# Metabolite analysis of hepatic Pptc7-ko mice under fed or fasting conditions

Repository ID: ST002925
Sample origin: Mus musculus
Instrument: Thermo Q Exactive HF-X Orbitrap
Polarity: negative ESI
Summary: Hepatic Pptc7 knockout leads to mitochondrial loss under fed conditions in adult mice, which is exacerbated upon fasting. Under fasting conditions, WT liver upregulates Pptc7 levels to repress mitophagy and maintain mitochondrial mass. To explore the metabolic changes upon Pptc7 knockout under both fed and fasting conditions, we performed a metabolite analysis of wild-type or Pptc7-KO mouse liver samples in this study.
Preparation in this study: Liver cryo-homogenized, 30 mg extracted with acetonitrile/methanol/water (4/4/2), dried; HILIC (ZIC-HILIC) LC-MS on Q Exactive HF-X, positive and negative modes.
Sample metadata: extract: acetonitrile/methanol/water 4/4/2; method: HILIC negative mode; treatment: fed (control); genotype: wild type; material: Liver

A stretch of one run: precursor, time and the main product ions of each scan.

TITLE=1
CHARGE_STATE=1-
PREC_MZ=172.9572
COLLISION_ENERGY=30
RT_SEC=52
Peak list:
154.947=100
172.957=14

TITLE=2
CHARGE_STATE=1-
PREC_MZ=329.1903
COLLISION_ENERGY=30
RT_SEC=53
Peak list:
57.975=24
61.987=23
63.961=13
96.959=48
124.006=62
171.950=12
247.134=33
251.213=23
254.906=8
329.193=100

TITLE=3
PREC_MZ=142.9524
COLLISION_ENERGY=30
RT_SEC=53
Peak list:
57.975=100
59.013=7
61.017=5
61.987=9
71.013=4
85.887=3
96.922=3
99.080=6
99.938=3
124.987=7

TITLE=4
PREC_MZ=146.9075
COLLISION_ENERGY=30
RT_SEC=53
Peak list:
57.975=34
61.987=100
146.907=58

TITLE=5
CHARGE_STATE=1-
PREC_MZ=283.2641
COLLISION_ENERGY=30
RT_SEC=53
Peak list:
59.013=1
71.013=1
73.028=1
85.028=1
101.024=1
163.060=2
283.264=100

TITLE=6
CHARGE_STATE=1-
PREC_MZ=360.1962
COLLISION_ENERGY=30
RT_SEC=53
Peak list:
333.185=100

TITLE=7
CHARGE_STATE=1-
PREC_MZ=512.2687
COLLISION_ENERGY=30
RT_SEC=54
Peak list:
412.826=1
434.806=1
512.269=100

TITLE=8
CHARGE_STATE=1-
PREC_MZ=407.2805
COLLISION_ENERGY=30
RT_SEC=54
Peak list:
59.013=1
61.987=1
265.162=1
405.265=1
407.280=100

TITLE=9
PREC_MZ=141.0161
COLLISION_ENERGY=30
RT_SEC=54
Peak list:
59.013=100
141.020=25

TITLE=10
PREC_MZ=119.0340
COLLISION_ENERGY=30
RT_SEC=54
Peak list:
59.013=34
61.987=100
101.923=25

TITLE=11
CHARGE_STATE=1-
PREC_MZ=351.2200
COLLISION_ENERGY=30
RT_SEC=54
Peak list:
96.959=39
165.019=9
171.950=5
172.958=11
255.233=14
269.046=8
271.061=100
273.195=35
351.219=33

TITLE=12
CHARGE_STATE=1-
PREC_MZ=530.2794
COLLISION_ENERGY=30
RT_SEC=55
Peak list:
61.987=7
90.972=3
96.094=3
96.959=4
169.902=3
226.861=10
229.870=3
436.196=3
467.759=3
530.281=100

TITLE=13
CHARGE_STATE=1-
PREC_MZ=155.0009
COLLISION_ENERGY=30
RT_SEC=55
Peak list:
59.013=100

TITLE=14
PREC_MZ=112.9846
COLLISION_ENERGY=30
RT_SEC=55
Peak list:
68.995=100
112.985=7

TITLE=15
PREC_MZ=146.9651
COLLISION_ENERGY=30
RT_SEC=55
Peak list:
57.975=25
61.987=100

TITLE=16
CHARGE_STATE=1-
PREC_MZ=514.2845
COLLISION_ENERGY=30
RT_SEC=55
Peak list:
61.987=2
514.284=100

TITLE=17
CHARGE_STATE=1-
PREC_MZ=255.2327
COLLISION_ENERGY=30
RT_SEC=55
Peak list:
149.023=1
154.947=13
172.957=13
176.929=1
194.939=2
236.896=1
255.233=100

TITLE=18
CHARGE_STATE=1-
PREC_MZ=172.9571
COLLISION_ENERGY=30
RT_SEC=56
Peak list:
154.947=100
172.957=14

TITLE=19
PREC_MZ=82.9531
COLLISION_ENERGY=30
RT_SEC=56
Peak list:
66.958=4
82.953=100

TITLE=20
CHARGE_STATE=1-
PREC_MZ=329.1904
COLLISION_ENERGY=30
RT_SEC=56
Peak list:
61.987=27
63.961=10
124.006=80
235.038=9
247.134=17
249.077=9
251.213=33
283.203=9
300.056=10
329.191=100

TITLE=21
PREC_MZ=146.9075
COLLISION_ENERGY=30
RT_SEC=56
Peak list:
57.975=18
61.987=100
146.907=31

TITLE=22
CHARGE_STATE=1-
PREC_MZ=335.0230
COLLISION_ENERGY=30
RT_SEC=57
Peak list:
79.956=6
149.024=9
255.066=100
335.023=85

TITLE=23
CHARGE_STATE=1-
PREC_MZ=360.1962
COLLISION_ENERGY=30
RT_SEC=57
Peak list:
61.987=19
333.185=100

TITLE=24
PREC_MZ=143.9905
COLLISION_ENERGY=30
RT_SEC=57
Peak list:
61.987=100
103.012=4

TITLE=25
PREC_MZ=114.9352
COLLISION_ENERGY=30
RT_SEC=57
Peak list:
114.856=2
114.935=100
114.959=1
115.013=1
115.018=1

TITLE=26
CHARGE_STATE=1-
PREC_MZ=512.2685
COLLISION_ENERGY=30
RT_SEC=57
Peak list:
512.269=100

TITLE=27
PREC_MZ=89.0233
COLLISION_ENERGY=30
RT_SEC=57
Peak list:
62.002=1
71.013=3
87.008=2
89.023=100

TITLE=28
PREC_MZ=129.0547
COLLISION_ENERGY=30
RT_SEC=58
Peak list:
57.033=15
72.008=11
83.049=12
129.055=100

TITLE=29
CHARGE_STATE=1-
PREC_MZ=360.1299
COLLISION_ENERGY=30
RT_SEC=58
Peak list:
61.987=24
333.185=100

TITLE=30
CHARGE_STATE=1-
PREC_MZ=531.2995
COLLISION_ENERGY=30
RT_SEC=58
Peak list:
55.891=24
61.987=100
108.095=25
122.975=59
226.859=45
264.158=28
271.924=31
300.059=48
450.758=24
495.903=25

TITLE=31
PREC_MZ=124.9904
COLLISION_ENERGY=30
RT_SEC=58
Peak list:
96.959=100
124.990=74

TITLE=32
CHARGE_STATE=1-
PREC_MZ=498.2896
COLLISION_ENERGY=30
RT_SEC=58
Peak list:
61.987=1
232.924=2
254.907=1
264.158=4
415.833=1
498.290=100

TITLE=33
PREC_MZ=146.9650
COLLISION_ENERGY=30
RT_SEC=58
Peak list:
57.975=20
61.987=100

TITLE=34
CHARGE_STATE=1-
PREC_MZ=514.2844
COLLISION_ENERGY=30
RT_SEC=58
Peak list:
514.284=100

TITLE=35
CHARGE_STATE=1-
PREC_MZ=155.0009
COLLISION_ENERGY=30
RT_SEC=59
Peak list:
59.013=100

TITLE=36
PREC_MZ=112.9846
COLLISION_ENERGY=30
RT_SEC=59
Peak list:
68.995=100
112.985=7

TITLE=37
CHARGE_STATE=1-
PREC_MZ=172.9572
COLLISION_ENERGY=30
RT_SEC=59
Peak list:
154.947=100
172.957=14

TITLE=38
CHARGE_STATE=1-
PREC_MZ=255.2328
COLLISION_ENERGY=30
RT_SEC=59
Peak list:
149.024=4
154.947=16
172.957=17
176.929=1
194.939=2
255.233=100

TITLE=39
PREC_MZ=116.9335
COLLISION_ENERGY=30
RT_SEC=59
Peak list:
99.925=17
116.933=100

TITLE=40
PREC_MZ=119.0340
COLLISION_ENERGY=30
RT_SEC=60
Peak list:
59.013=56
60.049=23
61.987=62
79.956=100

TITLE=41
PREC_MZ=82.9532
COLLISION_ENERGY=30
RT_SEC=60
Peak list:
66.958=4
82.953=100

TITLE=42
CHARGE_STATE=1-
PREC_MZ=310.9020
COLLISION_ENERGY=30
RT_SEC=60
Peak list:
274.881=100
292.891=58

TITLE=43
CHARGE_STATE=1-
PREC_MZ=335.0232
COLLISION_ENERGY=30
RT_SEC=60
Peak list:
79.956=6
149.023=9
255.066=100
335.023=81

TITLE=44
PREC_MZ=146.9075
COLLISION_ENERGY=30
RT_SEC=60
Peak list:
57.975=25
61.987=100
146.908=47

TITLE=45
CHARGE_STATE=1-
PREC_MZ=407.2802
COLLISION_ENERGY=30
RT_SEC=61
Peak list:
59.013=1
61.987=1
265.162=1
407.280=100

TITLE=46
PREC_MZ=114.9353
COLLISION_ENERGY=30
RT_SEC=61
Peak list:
114.856=1
114.935=100
115.012=1
115.018=1

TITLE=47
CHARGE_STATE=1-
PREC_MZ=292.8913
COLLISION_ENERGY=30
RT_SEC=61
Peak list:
232.924=24
274.881=100
292.891=24

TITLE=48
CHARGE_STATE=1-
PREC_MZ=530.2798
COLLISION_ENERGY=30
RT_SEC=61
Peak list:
56.073=3
61.987=10
77.081=4
121.147=4
122.975=5
226.976=7
300.035=6
451.159=4
481.855=4
530.282=100

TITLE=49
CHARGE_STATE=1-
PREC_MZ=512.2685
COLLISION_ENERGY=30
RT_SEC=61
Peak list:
512.269=100

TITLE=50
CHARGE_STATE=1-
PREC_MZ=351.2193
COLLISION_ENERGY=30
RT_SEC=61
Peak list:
79.956=4
96.959=12
149.023=10
255.233=29
269.045=6
271.061=89
273.195=100
292.891=3
307.183=4
351.218=87

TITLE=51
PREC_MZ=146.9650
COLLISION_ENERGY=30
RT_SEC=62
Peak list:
57.975=39
61.987=100

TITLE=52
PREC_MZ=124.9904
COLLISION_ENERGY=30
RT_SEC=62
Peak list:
96.959=100
124.990=74

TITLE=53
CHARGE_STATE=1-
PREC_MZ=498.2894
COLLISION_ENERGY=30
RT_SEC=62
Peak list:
232.924=2
254.907=1
264.158=6
498.290=100

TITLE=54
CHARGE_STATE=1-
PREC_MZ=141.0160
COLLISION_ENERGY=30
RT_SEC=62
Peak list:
59.013=100
141.020=30

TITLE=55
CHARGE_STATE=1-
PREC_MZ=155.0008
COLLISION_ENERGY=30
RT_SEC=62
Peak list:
59.013=100

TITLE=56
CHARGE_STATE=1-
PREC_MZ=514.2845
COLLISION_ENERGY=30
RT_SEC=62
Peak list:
514.284=100

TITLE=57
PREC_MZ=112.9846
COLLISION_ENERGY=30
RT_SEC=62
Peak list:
68.995=100
112.985=7

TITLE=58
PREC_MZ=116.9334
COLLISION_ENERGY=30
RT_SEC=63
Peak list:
99.925=12
116.933=100

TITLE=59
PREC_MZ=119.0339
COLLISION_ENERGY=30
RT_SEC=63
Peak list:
59.013=100
61.987=71
79.956=98
85.883=38
91.029=33
101.923=49
112.845=40

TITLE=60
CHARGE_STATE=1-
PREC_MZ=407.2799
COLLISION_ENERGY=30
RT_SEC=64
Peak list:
61.987=1
407.280=100

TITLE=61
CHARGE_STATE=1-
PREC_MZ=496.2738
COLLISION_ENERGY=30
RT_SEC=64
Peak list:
61.987=1
413.824=1
414.833=1
435.807=1
496.274=100

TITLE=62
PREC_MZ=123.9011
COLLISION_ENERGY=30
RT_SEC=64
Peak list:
79.956=1
96.959=1
123.901=100

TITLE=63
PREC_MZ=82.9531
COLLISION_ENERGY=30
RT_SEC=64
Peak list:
66.958=4
82.953=100

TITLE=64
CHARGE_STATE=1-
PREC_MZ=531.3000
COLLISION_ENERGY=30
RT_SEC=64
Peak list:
52.062=39
61.987=100
72.030=36
97.903=32
390.995=36
435.532=36

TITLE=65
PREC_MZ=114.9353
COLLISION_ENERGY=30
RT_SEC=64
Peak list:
114.855=1
114.935=100
115.017=1

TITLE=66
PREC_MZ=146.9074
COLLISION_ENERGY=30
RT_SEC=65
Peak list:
57.975=16
61.987=100
146.908=27

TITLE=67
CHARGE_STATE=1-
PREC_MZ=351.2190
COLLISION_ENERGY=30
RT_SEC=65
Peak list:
61.987=7
96.959=4
255.233=23
271.061=17
273.195=90
274.881=4
307.184=3
351.219=100

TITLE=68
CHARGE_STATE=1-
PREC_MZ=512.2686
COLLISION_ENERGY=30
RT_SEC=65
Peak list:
512.269=100

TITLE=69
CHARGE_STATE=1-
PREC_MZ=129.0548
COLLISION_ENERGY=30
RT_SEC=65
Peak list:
54.049=7
65.925=9
67.018=15
70.042=9
85.028=19
90.054=8
111.044=17
121.110=9
129.055=100

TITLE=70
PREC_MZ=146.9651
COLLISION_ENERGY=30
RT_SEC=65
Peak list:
57.975=18
61.987=100

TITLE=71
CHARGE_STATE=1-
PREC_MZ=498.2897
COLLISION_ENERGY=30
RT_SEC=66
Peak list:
232.924=1
264.158=2
498.290=100

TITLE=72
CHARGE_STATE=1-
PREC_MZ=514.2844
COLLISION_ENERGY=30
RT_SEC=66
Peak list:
514.284=100

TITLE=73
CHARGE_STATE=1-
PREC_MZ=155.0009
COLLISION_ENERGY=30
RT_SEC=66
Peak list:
59.013=100

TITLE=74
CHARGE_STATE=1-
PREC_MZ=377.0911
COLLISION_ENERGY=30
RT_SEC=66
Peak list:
61.987=100
96.959=40
124.006=37
252.127=18
254.123=17
274.881=48
277.878=19
292.891=35
314.874=29
317.869=25

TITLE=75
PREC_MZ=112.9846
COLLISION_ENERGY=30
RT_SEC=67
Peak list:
68.995=100
112.984=7

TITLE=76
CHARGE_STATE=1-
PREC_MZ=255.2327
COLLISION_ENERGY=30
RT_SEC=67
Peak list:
99.008=1
154.947=11
172.957=12
176.928=1
194.939=2
255.233=100

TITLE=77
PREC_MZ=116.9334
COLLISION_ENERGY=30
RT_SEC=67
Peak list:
99.925=12
116.933=100

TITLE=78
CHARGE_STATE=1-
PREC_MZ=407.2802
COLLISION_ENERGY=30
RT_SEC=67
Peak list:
61.987=1
407.280=100

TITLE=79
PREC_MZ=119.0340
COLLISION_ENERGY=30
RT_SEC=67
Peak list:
59.013=32
61.987=38
79.956=100

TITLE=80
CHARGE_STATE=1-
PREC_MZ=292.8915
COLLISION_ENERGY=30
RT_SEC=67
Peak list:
232.924=22
274.881=100
292.891=23

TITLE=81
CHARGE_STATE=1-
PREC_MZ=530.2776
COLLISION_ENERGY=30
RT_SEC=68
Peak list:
61.987=5
104.977=3
122.975=11
146.003=3
228.848=3
300.055=4
491.527=3
530.280=100

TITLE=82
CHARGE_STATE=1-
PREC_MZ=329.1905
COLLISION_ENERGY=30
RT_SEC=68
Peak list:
61.987=10
63.961=12
79.956=6
81.950=7
124.006=95
171.102=8
233.204=8
251.213=33
283.203=9
329.191=100

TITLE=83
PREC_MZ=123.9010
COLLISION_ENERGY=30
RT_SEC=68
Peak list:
79.956=1
123.901=100

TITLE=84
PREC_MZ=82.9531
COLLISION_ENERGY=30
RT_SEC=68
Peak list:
66.958=4
82.953=100

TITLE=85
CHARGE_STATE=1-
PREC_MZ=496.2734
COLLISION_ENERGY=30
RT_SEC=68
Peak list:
61.987=1
413.824=1
414.833=1
435.807=1
496.274=100

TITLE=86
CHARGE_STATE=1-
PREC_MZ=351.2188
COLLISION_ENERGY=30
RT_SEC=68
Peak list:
61.987=5
96.959=3
255.233=32
271.062=2
273.195=67
274.881=3
292.892=4
307.184=3
332.845=4
351.218=100

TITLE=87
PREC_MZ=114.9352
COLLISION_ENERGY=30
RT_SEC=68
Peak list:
71.013=1
114.935=100

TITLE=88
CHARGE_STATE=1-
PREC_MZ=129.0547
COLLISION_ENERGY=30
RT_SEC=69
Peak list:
67.018=15
85.028=87
85.065=16
121.103=14
129.055=100

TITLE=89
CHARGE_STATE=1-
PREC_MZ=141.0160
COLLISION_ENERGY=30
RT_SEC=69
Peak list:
59.013=100
62.450=3
64.055=3
74.746=3
96.752=3
130.704=3
132.320=3
137.588=3
141.020=22

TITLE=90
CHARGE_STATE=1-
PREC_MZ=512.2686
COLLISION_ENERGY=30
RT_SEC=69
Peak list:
512.268=100

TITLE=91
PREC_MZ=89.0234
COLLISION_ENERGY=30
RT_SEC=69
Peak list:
54.011=1
71.013=2
87.008=2
89.023=100

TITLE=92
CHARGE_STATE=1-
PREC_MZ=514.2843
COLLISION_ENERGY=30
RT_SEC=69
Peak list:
513.535=1
514.284=100

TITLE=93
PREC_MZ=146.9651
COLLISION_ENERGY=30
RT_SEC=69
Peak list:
57.975=23
61.987=100
146.965=3

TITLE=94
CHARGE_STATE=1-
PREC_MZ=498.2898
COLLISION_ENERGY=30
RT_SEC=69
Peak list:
264.158=1
498.289=100

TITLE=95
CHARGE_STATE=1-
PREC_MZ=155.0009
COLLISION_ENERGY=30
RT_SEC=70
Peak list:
59.013=100

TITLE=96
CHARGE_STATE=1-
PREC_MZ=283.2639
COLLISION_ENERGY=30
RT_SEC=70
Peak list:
282.956=1
283.110=3
283.264=100

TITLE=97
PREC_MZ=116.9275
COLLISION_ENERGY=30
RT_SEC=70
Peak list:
99.925=11
116.928=100

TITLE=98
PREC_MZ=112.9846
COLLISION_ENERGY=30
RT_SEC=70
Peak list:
68.995=100
112.985=7

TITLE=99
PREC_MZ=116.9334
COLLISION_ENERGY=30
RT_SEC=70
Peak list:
99.925=12
116.933=100

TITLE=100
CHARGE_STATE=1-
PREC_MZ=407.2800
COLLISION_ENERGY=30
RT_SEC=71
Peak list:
407.280=100

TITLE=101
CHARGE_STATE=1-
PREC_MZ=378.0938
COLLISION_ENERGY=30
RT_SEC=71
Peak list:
61.987=62
96.959=23
252.127=17
254.123=14
274.881=32
277.876=17
292.891=19
314.873=29
317.869=17
378.095=100

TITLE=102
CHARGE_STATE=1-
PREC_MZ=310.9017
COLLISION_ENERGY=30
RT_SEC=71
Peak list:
61.987=5
274.881=100
292.891=57

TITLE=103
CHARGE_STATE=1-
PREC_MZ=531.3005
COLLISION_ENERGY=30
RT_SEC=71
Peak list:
61.987=65
62.034=56
122.975=100
158.189=52
210.758=45
226.873=86
285.738=62
320.343=53

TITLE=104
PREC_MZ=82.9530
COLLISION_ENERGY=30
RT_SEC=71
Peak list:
66.958=4
82.953=100

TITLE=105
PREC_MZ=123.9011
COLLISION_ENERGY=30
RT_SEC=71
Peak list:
123.901=100
124.006=2

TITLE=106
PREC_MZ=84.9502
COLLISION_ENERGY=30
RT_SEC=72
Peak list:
68.955=3
84.950=100

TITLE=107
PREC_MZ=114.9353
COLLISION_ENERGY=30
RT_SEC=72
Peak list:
71.013=3
114.935=100

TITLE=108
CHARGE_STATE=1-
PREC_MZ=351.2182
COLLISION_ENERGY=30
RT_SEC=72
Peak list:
96.959=3
255.233=40
269.176=2
269.248=3
273.195=67
274.881=7
292.892=5
305.184=2
332.846=6
351.218=100

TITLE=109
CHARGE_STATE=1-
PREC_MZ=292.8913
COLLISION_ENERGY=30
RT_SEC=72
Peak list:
232.924=23
274.881=100
292.891=22

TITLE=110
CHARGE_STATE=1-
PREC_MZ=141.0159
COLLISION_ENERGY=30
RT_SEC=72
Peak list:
59.013=100
80.964=6
90.863=4
121.105=4
125.898=4
141.020=27

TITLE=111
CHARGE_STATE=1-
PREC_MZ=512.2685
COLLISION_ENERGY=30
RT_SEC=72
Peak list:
512.269=100

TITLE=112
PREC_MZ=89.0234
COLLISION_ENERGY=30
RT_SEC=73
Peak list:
56.036=1
62.002=1
71.013=2
87.008=2
89.023=100

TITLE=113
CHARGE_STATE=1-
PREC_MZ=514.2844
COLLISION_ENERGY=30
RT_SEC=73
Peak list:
514.284=100

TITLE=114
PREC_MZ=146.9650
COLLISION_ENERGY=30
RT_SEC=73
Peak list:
57.975=18
61.987=100

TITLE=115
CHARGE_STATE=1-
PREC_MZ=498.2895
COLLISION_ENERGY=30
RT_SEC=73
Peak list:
498.289=100

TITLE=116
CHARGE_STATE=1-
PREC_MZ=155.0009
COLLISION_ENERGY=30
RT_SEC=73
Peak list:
59.013=100

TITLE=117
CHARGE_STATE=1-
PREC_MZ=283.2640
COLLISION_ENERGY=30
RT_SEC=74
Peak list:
282.955=1
283.110=3
283.264=100

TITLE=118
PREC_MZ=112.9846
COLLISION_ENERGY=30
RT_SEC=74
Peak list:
68.995=100
112.984=8
